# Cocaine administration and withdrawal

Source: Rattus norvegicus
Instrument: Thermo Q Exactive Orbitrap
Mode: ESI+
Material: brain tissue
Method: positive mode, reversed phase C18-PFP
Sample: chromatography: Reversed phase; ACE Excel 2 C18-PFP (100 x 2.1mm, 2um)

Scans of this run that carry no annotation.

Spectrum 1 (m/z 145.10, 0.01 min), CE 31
Weak, below 15%: 86.14 / 99.15 / 103.14
Strong, above 50% of base peak: 85.15 / 127.07

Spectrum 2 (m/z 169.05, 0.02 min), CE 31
Weak, below 15%: 107.20 / 109.25 / 122.22 / 123.16 / 140.17 / 152.21
Medium, 15-50%: 150.24
Strong, above 50% of base peak: 141.14 / 151.11

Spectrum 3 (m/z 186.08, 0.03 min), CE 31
Weak, below 15%: 120.03 / 139.12 / 140.13
Medium, 15-50%: 142.93 / 157.13 / 168.26
Strong, above 50% of base peak: 110.09 / 167.12 / 169.10 / 170.11

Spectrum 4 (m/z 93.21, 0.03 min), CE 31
Weak, below 15%: 57.14
Strong, above 50% of base peak: 75.07

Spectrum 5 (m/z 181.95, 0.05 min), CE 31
Weak, below 15%: 136.09 / 138.19 / 153.08 / 154.12 / 162.00 / 163.19
Medium, 15-50%: 135.13 / 164.03
Strong, above 50% of base peak: 133.17 / 134.13

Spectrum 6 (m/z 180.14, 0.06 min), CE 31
Weak, below 15%: 132.15 / 151.03 / 161.16
Medium, 15-50%: 135.14 / 138.16 / 152.08 / 162.10
Strong, above 50% of base peak: 133.15 / 134.14 / 163.06

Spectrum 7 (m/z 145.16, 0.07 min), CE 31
Weak, below 15%: 86.13 / 99.16 / 103.16
Strong, above 50% of base peak: 85.13 / 127.05

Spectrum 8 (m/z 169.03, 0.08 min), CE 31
Weak, below 15%: 107.17 / 109.20 / 122.20 / 123.12 / 140.23 / 150.20 / 152.10
Strong, above 50% of base peak: 141.15 / 151.08

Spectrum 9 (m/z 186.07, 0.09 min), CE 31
Weak, below 15%: 95.12 / 120.08 / 139.13
Medium, 15-50%: 110.11 / 142.97 / 157.08 / 168.25 / 169.12
Strong, above 50% of base peak: 167.07 / 170.09

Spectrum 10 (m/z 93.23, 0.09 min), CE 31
Weak, below 15%: 57.17
Strong, above 50% of base peak: 75.06

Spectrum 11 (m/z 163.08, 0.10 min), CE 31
Weak, below 15%: 101.02 / 119.09 / 133.89 / 144.08
Medium, 15-50%: 89.09 / 117.08 / 131.96 / 145.07 / 145.98
Strong, above 50% of base peak: 107.08

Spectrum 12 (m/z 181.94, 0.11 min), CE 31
Weak, below 15%: 136.15 / 138.18 / 153.23 / 154.11 / 163.19 / 164.99
Medium, 15-50%: 135.14 / 164.05
Strong, above 50% of base peak: 133.19 / 134.16

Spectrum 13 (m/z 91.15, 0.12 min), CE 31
Strong, above 50% of base peak: 73.11

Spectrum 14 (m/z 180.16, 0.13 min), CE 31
Weak, below 15%: 132.23 / 151.06 / 161.08
Medium, 15-50%: 135.14 / 138.22 / 152.18 / 162.05
Strong, above 50% of base peak: 133.11 / 134.15 / 163.05

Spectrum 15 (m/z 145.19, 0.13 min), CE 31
Weak, below 15%: 86.12 / 99.03 / 103.18
Strong, above 50% of base peak: 85.16 / 127.06

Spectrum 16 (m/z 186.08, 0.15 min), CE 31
Weak, below 15%: 95.05 / 120.07 / 139.13 / 157.15
Medium, 15-50%: 110.09 / 142.89 / 168.24 / 169.07
Strong, above 50% of base peak: 167.10 / 170.03

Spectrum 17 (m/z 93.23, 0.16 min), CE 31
Weak, below 15%: 57.14
Strong, above 50% of base peak: 75.16

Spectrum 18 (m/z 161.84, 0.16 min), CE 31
Weak, below 15%: 87.13 / 116.06 / 133.19 / 134.08
Medium, 15-50%: 117.16 / 119.11 / 132.04 / 143.03 / 145.06
Strong, above 50% of base peak: 144.03

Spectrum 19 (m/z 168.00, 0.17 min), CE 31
Weak, below 15%: 107.23 / 125.20
Medium, 15-50%: 121.07 / 122.14 / 123.10 / 139.09 / 140.23 / 149.10 / 151.16
Strong, above 50% of base peak: 150.03

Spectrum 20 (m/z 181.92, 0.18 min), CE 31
Weak, below 15%: 136.13 / 138.14 / 153.09 / 161.99 / 163.15
Medium, 15-50%: 135.12 / 154.12 / 164.04
Strong, above 50% of base peak: 133.15 / 134.16

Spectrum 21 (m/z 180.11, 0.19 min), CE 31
Weak, below 15%: 132.14 / 151.02 / 161.17
Medium, 15-50%: 135.17 / 138.17 / 152.14
Strong, above 50% of base peak: 133.14 / 134.12 / 162.09 / 163.07

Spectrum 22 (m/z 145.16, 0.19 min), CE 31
Weak, below 15%: 86.17 / 99.17 / 103.18
Strong, above 50% of base peak: 85.13 / 127.06

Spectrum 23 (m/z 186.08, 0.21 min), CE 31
Weak, below 15%: 120.10 / 123.18 / 139.13
Medium, 15-50%: 110.10 / 142.95 / 157.09 / 168.22 / 169.09
Strong, above 50% of base peak: 167.08 / 170.09

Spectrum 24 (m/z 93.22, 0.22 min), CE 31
Weak, below 15%: 57.22
Strong, above 50% of base peak: 75.15

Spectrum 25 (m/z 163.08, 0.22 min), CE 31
Weak, below 15%: 131.01 / 132.02 / 133.95 / 135.10 / 144.01
Medium, 15-50%: 89.06 / 117.06 / 145.04 / 145.94
Strong, above 50% of base peak: 107.05

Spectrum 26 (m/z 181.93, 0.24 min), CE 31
Weak, below 15%: 136.12 / 138.19 / 153.07 / 154.09 / 163.10 / 165.05
Medium, 15-50%: 133.16 / 135.14 / 164.01
Strong, above 50% of base peak: 134.14

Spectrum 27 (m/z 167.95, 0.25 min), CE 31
Weak, below 15%: 123.12 / 125.07
Medium, 15-50%: 107.14 / 122.07 / 139.13 / 140.15 / 151.09
Strong, above 50% of base peak: 121.07 / 149.08 / 150.05

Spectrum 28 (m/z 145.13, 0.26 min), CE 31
Weak, below 15%: 86.14 / 99.10 / 103.19
Strong, above 50% of base peak: 85.12 / 127.14

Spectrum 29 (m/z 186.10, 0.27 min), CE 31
Weak, below 15%: 104.12 / 120.10 / 139.15 / 143.00
Medium, 15-50%: 110.13 / 157.12 / 168.25 / 169.12
Strong, above 50% of base peak: 167.07 / 170.09

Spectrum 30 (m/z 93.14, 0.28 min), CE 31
Weak, below 15%: 57.22
Strong, above 50% of base peak: 75.18

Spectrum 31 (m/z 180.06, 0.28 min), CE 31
Weak, below 15%: 132.26 / 151.09 / 161.15
Medium, 15-50%: 135.11 / 138.22 / 152.16 / 162.07
Strong, above 50% of base peak: 133.13 / 134.13 / 163.08

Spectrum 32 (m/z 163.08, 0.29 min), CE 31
Weak, below 15%: 101.08 / 131.00 / 133.95 / 144.00
Medium, 15-50%: 89.09 / 117.07 / 131.94 / 145.05 / 145.99
Strong, above 50% of base peak: 107.08

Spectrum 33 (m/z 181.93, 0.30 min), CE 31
Weak, below 15%: 136.19 / 138.24 / 153.09 / 154.08 / 165.07
Medium, 15-50%: 133.11 / 135.13 / 163.29 / 164.04
Strong, above 50% of base peak: 134.15

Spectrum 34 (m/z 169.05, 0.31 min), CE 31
Weak, below 15%: 107.12 / 109.16 / 122.04 / 140.25 / 150.20 / 152.11
Medium, 15-50%: 123.20
Strong, above 50% of base peak: 141.11 / 151.10

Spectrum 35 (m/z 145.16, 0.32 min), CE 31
Weak, below 15%: 86.12 / 99.10 / 103.16
Strong, above 50% of base peak: 85.15 / 127.08

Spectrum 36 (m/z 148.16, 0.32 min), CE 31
Weak, below 15%: 88.07 / 101.09 / 121.15 / 131.08
Medium, 15-50%: 102.18 / 129.09
Strong, above 50% of base peak: 130.06

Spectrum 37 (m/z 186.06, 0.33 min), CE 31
Weak, below 15%: 104.18 / 120.10 / 139.11 / 157.01
Medium, 15-50%: 110.12 / 142.90 / 168.25 / 169.13
Strong, above 50% of base peak: 167.05 / 170.01

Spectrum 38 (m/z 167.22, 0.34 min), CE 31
Weak, below 15%: 107.16
Medium, 15-50%: 120.13 / 123.07 / 125.20 / 138.13 / 139.10 / 148.17 / 150.09
Strong, above 50% of base peak: 121.21 / 149.06

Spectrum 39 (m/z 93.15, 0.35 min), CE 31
Weak, below 15%: 57.21
Strong, above 50% of base peak: 75.12

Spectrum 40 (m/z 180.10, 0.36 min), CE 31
Weak, below 15%: 132.30 / 151.09 / 161.02
Medium, 15-50%: 135.10 / 138.24 / 152.10 / 162.04
Strong, above 50% of base peak: 133.14 / 134.15 / 163.03

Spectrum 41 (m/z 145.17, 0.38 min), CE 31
Weak, below 15%: 86.19 / 99.09 / 103.16
Strong, above 50% of base peak: 85.13 / 127.04

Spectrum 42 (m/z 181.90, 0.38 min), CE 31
Weak, below 15%: 136.16 / 138.15 / 153.06 / 154.16 / 163.08 / 165.04
Medium, 15-50%: 135.12 / 164.02
Strong, above 50% of base peak: 133.16 / 134.18

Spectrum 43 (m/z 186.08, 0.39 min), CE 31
Weak, below 15%: 120.01 / 123.19 / 139.11
Medium, 15-50%: 110.10 / 143.06 / 157.15 / 167.04 / 168.27
Strong, above 50% of base peak: 169.12 / 169.98

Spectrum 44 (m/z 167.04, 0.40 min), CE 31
Weak, below 15%: 107.12 / 125.16 / 150.13
Medium, 15-50%: 123.15 / 138.12 / 139.14 / 148.05
Strong, above 50% of base peak: 120.08 / 121.16 / 149.06

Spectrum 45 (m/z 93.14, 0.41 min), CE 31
Weak, below 15%: 57.13
Strong, above 50% of base peak: 75.13

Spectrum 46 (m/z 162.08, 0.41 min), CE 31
Weak, below 15%: 116.18 / 117.07 / 130.00
Medium, 15-50%: 119.01 / 121.21 / 132.05 / 134.12 / 143.06
Strong, above 50% of base peak: 144.00 / 145.07

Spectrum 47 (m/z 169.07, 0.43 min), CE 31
Weak, below 15%: 107.12 / 109.06 / 123.13 / 140.24 / 150.18 / 152.15
Medium, 15-50%: 141.12
Strong, above 50% of base peak: 151.10

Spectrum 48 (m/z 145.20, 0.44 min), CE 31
Weak, below 15%: 86.15 / 99.18 / 103.22
Strong, above 50% of base peak: 85.13 / 127.09

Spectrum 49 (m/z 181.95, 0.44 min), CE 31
Weak, below 15%: 136.14 / 138.17 / 139.22 / 154.08 / 165.01
Medium, 15-50%: 133.16 / 135.11 / 163.25 / 164.05
Strong, above 50% of base peak: 134.16

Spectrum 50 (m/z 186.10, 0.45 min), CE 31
Weak, below 15%: 120.10 / 123.20 / 139.10
Medium, 15-50%: 110.09 / 143.05 / 157.11 / 168.23
Strong, above 50% of base peak: 167.08 / 169.12 / 170.10

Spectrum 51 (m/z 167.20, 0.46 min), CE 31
Weak, below 15%: 107.15 / 123.18 / 148.06
Medium, 15-50%: 120.10 / 125.14 / 138.23 / 139.11 / 150.17
Strong, above 50% of base peak: 121.15 / 149.06

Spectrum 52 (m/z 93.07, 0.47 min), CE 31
Weak, below 15%: 57.20 / 85.29
Strong, above 50% of base peak: 75.17

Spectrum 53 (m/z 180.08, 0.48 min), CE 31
Weak, below 15%: 123.13 / 135.17 / 151.08 / 161.06
Medium, 15-50%: 138.25 / 152.12 / 162.01
Strong, above 50% of base peak: 133.15 / 134.16 / 163.05

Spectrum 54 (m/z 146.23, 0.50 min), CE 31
Weak, below 15%: 85.15 / 112.15 / 127.07 / 128.17 / 136.76
Medium, 15-50%: 72.13 / 75.13
Strong, above 50% of base peak: 129.15

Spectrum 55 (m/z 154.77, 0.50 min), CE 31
Weak, below 15%: 95.16 / 107.95 / 110.10 / 127.19 / 138.17 / 145.81
Medium, 15-50%: 109.13 / 126.20
Strong, above 50% of base peak: 135.94 / 137.11

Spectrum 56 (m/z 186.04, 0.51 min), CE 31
Weak, below 15%: 139.11 / 140.16
Medium, 15-50%: 110.14 / 130.98 / 143.07 / 157.05 / 168.21 / 169.10
Strong, above 50% of base peak: 167.08 / 170.02

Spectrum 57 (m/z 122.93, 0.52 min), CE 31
Weak, below 15%: 67.13 / 94.18 / 104.09 / 105.17 / 113.43 / 114.80
Medium, 15-50%: 57.12 / 79.08 / 95.18
Strong, above 50% of base peak: 81.18

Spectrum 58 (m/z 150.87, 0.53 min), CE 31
Weak, below 15%: 107.10 / 109.22 / 123.08
Strong, above 50% of base peak: 132.92

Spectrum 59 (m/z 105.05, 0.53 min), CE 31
Strong, above 50% of base peak: 87.05

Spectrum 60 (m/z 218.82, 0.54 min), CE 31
Weak, below 15%: 218.75
Strong, above 50% of base peak: 200.92
